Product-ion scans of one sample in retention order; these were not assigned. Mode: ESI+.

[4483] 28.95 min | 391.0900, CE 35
BEGIN PEAKS
149.0151(100)
166.9426(44)
180.9503(13)
251.2947(4)
279.0043(95)
324.0531(2)
326.7123(6)
350.0728(4)
355.2284(3)
372.3064(7)
373.2658(21)
382.3808(3)
385.2320(2)
END PEAKS

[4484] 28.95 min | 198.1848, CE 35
BEGIN PEAKS
67.0319(24)
68.8949(53)
71.9839(29)
82.9092(100)
85.9733(17)
93.0865(26)
95.0337(43)
96.9871(75)
98.9161(9)
99.8726(25)
102.1299(6)
107.0360(19)
109.0762(5)
110.9218(50)
113.9572(29)
121.0237(87)
124.1579(17)
125.0159(35)
127.8914(53)
137.9677(5)
141.9913(19)
156.1395(20)
180.0821(68)
END PEAKS

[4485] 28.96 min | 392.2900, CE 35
BEGIN PEAKS
116.0319(3)
149.0289(100)
149.9548(31)
166.9207(51)
167.9290(6)
175.0496(3)
181.1526(10)
181.8609(11)
212.8914(9)
245.1531(27)
250.9483(7)
260.7488(17)
262.2391(5)
279.1727(36)
280.0596(53)
303.0235(11)
304.3604(7)
320.2067(3)
330.6972(29)
346.0261(14)
350.7366(14)
361.9403(8)
362.8951(9)
365.1075(9)
374.3862(27)
375.3499(3)
380.7146(18)
382.0194(13)
END PEAKS

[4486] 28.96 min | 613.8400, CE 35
BEGIN PEAKS
217.0681(8)
372.8360(19)
376.1142(33)
400.8453(96)
422.0784(11)
452.4967(10)
477.3710(12)
479.8990(18)
484.9344(27)
499.3461(21)
513.9792(11)
530.4909(35)
535.0992(95)
555.7790(52)
569.2699(30)
572.8160(17)
576.3849(69)
578.5508(12)
584.0596(30)
588.4798(19)
591.8218(55)
595.1316(25)
596.1163(58)
599.1343(100)
600.2426(57)
601.1066(48)
604.3105(11)
605.9725(59)
END PEAKS

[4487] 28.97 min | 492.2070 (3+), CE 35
BEGIN PEAKS
235.1328(7)
380.3116(3)
382.3635(2)
437.9292(2)
442.2963(2)
448.1352(4)
454.1114(42)
454.7742(8)
474.0036(4)
477.3152(8)
481.4366(3)
540.5898(2)
549.4796(2)
572.8784(2)
589.9897(7)
593.2604(2)
599.2027(5)
607.0233(100)
607.9305(13)
614.5228(2)
665.0082(6)
671.7740(5)
674.2482(10)
685.5222(3)
END PEAKS

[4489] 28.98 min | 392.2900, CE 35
BEGIN PEAKS
148.9902(34)
150.1841(31)
166.8069(12)
167.8809(15)
181.1763(10)
198.9899(22)
260.8690(35)
275.1196(19)
280.1718(66)
297.0961(12)
302.8789(16)
345.8140(26)
349.0482(6)
350.9803(8)
372.7304(57)
374.1033(15)
380.9549(65)
383.4673(100)
386.7543(7)
END PEAKS

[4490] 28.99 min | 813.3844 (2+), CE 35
BEGIN PEAKS
327.4976(8)
354.4882(9)
399.1823(7)
495.1934(10)
584.4680(18)
605.4066(27)
606.1078(17)
614.4580(10)
629.2157(8)
679.1746(18)
696.5125(10)
717.3947(9)
745.4656(16)
746.8329(19)
756.8337(17)
764.4105(21)
782.5268(100)
783.5165(42)
788.8838(7)
801.0193(8)
827.4072(9)
844.3121(74)
845.4929(15)
861.7120(10)
1063.3823(7)
1081.1897(7)
1081.8640(11)
1302.6578(8)
END PEAKS

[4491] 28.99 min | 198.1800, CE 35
BEGIN PEAKS
68.9015(33)
70.9464(3)
72.0474(3)
80.9786(31)
82.9620(100)
86.0872(6)
93.0974(17)
95.0651(15)
96.9212(49)
98.9739(9)
99.9764(15)
107.1268(25)
108.9805(19)
110.8983(41)
114.0360(7)
124.9720(14)
125.8450(4)
128.1609(10)
135.0110(4)
138.1657(3)
138.9876(8)
141.9057(11)
151.8445(6)
163.1231(39)
174.9846(4)
180.1309(23)
END PEAKS

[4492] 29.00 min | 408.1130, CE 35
BEGIN PEAKS
160.1313(2)
200.9911(5)
271.3179(5)
279.2161(7)
307.2903(3)
318.0955(5)
349.2354(18)
352.2803(13)
361.2426(9)
362.2699(5)
363.2278(13)
369.3549(19)
372.3229(11)
375.3002(8)
385.7994(17)
390.6682(100)
393.9387(7)
END PEAKS

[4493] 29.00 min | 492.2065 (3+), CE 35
BEGIN PEAKS
235.0511(11)
263.1078(4)
405.1229(2)
427.1781(3)
447.8684(6)
448.9444(4)
454.1270(56)
454.9199(5)
457.4744(5)
471.6585(2)
474.2855(3)
477.0942(4)
478.2573(3)
480.8243(6)
482.6528(2)
541.0745(3)
549.4391(3)
589.8856(4)
592.7356(3)
597.9794(5)
607.0533(100)
607.9409(13)
627.1721(3)
665.0721(4)
673.9439(9)
680.3929(3)
681.3377(2)
685.6570(3)
END PEAKS

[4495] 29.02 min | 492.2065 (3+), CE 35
BEGIN PEAKS
235.0920(15)
394.4540(5)
426.8651(6)
448.3545(8)
454.2214(100)
477.2521(3)
477.8527(3)
479.0244(4)
480.7046(4)
482.9770(3)
486.2278(4)
540.6320(8)
557.1719(3)
571.2546(4)
583.3842(4)
592.3554(3)
598.2468(4)
603.7405(3)
607.0607(100)
607.8941(19)
617.0719(12)
623.6027(6)
660.4357(4)
665.6810(10)
671.3600(6)
674.2084(5)
674.9380(3)
680.5289(5)
END PEAKS

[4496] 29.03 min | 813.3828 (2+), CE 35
BEGIN PEAKS
495.2170(13)
499.2535(23)
585.4039(9)
586.6365(36)
588.5612(9)
605.7381(31)
632.4922(22)
633.4925(20)
707.8826(14)
731.6625(10)
734.6713(11)
738.7002(9)
765.5342(9)
782.6096(100)
796.0627(15)
798.3329(21)
804.5035(29)
844.3395(95)
845.6721(45)
938.1347(9)
994.6407(25)
995.7018(31)
999.1338(13)
1081.5652(16)
1082.6108(15)
1153.2214(17)
1324.4625(15)
1378.9791(17)
END PEAKS

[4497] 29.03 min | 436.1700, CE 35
BEGIN PEAKS
148.8626(3)
284.1113(2)
307.2179(3)
320.0056(5)
322.2516(8)
328.2030(5)
333.9256(5)
391.1249(72)
392.7376(5)
400.2406(3)
407.8983(2)
418.0989(100)
419.3791(3)
420.4074(6)
429.9008(7)
END PEAKS

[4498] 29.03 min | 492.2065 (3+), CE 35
BEGIN PEAKS
235.2290(9)
262.9825(4)
336.7833(4)
448.0723(6)
454.1852(81)
460.4289(2)
474.2807(2)
475.3025(3)
477.1263(5)
481.3519(2)
483.5289(5)
537.3752(2)
540.9458(4)
549.7314(2)
572.6500(2)
589.8736(5)
598.4125(6)
599.4828(2)
607.1407(100)
607.9670(19)
657.0547(2)
665.0718(3)
665.8762(3)
671.7250(3)
674.0925(8)
674.9050(4)
680.8353(3)
685.3369(3)
END PEAKS

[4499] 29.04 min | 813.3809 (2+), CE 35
BEGIN PEAKS
584.4394(31)
605.7783(24)
632.5043(12)
676.3399(7)
695.3781(9)
733.0228(8)
755.9645(17)
757.1738(7)
759.2377(10)
764.4815(13)
767.9315(12)
776.7801(8)
782.5259(100)
783.6877(19)
789.4705(7)
794.9665(28)
795.6217(13)
804.5555(25)
844.3991(82)
845.3976(7)
886.4279(11)
892.0208(10)
994.7977(23)
995.6555(12)
1024.4731(7)
1042.6909(45)
1081.6237(10)
1094.5151(15)
END PEAKS

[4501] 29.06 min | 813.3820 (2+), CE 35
BEGIN PEAKS
495.3254(15)
505.2094(17)
584.5405(43)
596.3451(27)
651.2779(18)
663.5873(18)
666.4396(23)
713.5783(16)
731.4755(14)
746.9272(32)
756.0990(28)
764.4691(18)
782.5373(78)
783.4834(22)
787.4687(56)
794.5633(21)
803.9020(37)
804.5134(44)
844.4035(100)
845.3693(44)
862.0014(16)
994.3382(23)
995.1938(21)
1081.4562(44)
1082.5479(19)
1085.5681(19)
1210.2325(16)
1338.9977(20)
END PEAKS

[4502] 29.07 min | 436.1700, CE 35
BEGIN PEAKS
191.9435(4)
224.1128(5)
256.0190(6)
260.9040(3)
277.8850(4)
288.2145(2)
288.9262(10)
302.2555(4)
322.1806(15)
330.6960(2)
334.0330(5)
345.8346(3)
347.1797(4)
372.2123(5)
390.4541(8)
391.1397(86)
392.2428(2)
394.7961(3)
400.1879(2)
403.8338(5)
408.9012(5)
415.9597(13)
418.1831(100)
419.0757(4)
420.5002(8)
429.0270(4)
429.9275(8)
END PEAKS

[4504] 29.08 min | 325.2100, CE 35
BEGIN PEAKS
144.9915(2)
162.9823(3)
213.1874(4)
265.0860(7)
268.2383(32)
269.1683(100)
307.2584(7)
308.2338(10)
END PEAKS

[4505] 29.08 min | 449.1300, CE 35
BEGIN PEAKS
142.9346(56)
144.9949(24)
149.0331(14)
194.2165(12)
214.9843(8)
222.9437(26)
240.7812(14)
244.0645(36)
253.2414(11)
270.9757(30)
273.8582(13)
313.1528(14)
316.3669(19)
320.2784(84)
321.1730(29)
349.3182(13)
374.3347(12)
387.3316(28)
389.3178(36)
403.1577(28)
407.0471(49)
418.2523(9)
428.5157(14)
430.2637(35)
431.2155(100)
432.4383(25)
441.9799(23)
443.0747(12)
END PEAKS

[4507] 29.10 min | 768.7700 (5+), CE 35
BEGIN PEAKS
708.9222(4)
724.1691(3)
749.4688(6)
752.9379(13)
753.9836(4)
754.9243(9)
756.5020(4)
758.1597(28)
789.6339(7)
813.0609(4)
849.5060(6)
859.5585(6)
860.4237(12)
864.9132(20)
866.8331(5)
884.9548(3)
889.7665(13)
897.9937(20)
912.1946(5)
917.1221(19)
926.7892(21)
928.6816(8)
930.8911(18)
931.6968(6)
1939.5603(4)
1961.5160(5)
1988.8601(11)
1998.5143(100)
END PEAKS

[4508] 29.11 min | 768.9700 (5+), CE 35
BEGIN PEAKS
741.8896(29)
753.3249(52)
754.8239(31)
758.2854(100)
860.2679(32)
864.9200(85)
872.7534(30)
889.6689(77)
897.9429(55)
902.6422(41)
912.4534(58)
916.9783(51)
927.0031(53)
931.3798(69)
1853.5223(29)
1892.7003(34)
1919.9822(32)
1966.7054(56)
1973.5887(31)
1975.1560(79)
1981.7731(27)
1983.0922(36)
1984.4496(46)
1985.7269(25)
1989.7308(29)
1993.4552(42)
1996.8226(88)
1999.8890(35)
END PEAKS

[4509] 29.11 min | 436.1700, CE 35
BEGIN PEAKS
224.8339(2)
303.1548(3)
322.2537(7)
323.8709(2)
338.1406(2)
391.0548(40)
394.8910(3)
399.4409(10)
405.3095(2)
406.7558(2)
416.0713(4)
418.0426(100)
419.3320(6)
426.8494(7)
427.6609(4)
429.1948(9)
430.4279(3)
END PEAKS

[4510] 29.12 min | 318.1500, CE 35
BEGIN PEAKS
132.1623(4)
135.0063(3)
155.9669(3)
171.1593(4)
178.8740(4)
180.0507(49)
186.9846(22)
201.1346(4)
205.0218(77)
214.1404(7)
216.9093(4)
222.9852(10)
229.1339(33)
247.0410(72)
265.0410(100)
272.0059(2)
END PEAKS

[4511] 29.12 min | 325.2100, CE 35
BEGIN PEAKS
162.9268(4)
212.8500(3)
265.1329(3)
268.1995(34)
269.1757(100)
287.2897(3)
308.1836(12)
END PEAKS

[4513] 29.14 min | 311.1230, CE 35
BEGIN PEAKS
136.0457(4)
164.9944(19)
181.9996(100)
292.9713(3)
294.1651(7)
END PEAKS

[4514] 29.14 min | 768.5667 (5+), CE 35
BEGIN PEAKS
727.0096(21)
737.7908(16)
741.8260(18)
744.9811(14)
749.4270(29)
752.9476(33)
756.6818(19)
758.3167(88)
855.7498(23)
859.0648(25)
860.0754(33)
865.1373(41)
872.4756(16)
877.4613(18)
889.7556(18)
898.1182(26)
902.7070(54)
912.3820(52)
917.0081(48)
921.8648(29)
926.5876(33)
927.2747(18)
931.0606(68)
1974.9221(17)
1980.8575(100)
1991.0745(28)
1993.9989(14)
1999.4397(17)
END PEAKS

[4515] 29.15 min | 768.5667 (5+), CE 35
BEGIN PEAKS
708.4407(9)
737.8265(10)
741.6667(11)
749.4437(22)
752.9716(29)
758.1560(55)
858.7681(11)
859.9868(17)
864.9161(36)
877.3266(8)
889.3902(14)
898.1917(16)
902.5244(27)
912.3809(25)
917.0359(14)
926.4598(28)
931.1326(32)
1839.5789(17)
1878.8336(12)
1907.7600(7)
1917.0856(10)
1937.1771(43)
1967.2761(100)
1971.0721(50)
1986.7347(15)
1988.6907(20)
1992.2435(17)
1999.7958(36)
END PEAKS

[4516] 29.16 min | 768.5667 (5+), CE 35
BEGIN PEAKS
749.3503(26)
752.8887(36)
754.8326(32)
756.8175(26)
758.3080(96)
790.4180(21)
858.6484(26)
860.0170(19)
863.2094(28)
864.7280(54)
865.3383(17)
877.1873(16)
889.5234(23)
894.0327(15)
898.3030(28)
902.7261(17)
912.0767(22)
912.7632(44)
917.0086(62)
921.9511(18)
926.5722(52)
931.3100(59)
1883.6952(20)
1933.1464(39)
1959.1547(100)
1985.7401(50)
1988.9135(34)
1993.0055(20)
END PEAKS

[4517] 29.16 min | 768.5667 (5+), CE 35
BEGIN PEAKS
749.2164(11)
752.9597(8)
754.4963(7)
757.0180(4)
758.0447(13)
778.9598(4)
842.1956(3)
858.6493(4)
863.3071(5)
864.4595(10)
865.2413(11)
877.3215(5)
885.3250(4)
889.4016(12)
898.1089(7)
902.3218(6)
902.9940(4)
908.0167(4)
912.3902(15)
916.9251(9)
926.5954(6)
931.0915(21)
1942.1117(13)
1963.7177(7)
1983.5085(4)
1990.1283(7)
1996.0886(100)
1997.9374(8)
END PEAKS

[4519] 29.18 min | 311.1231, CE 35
BEGIN PEAKS
135.8969(4)
164.9510(18)
182.0699(100)
247.9438(2)
293.0039(4)
294.1473(11)
END PEAKS

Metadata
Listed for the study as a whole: food metagenome, blank sample
Acquired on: LTQ-FT (Thermo Fisher Scientific)
This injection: food: Tofu; organism: food metagenome
Project: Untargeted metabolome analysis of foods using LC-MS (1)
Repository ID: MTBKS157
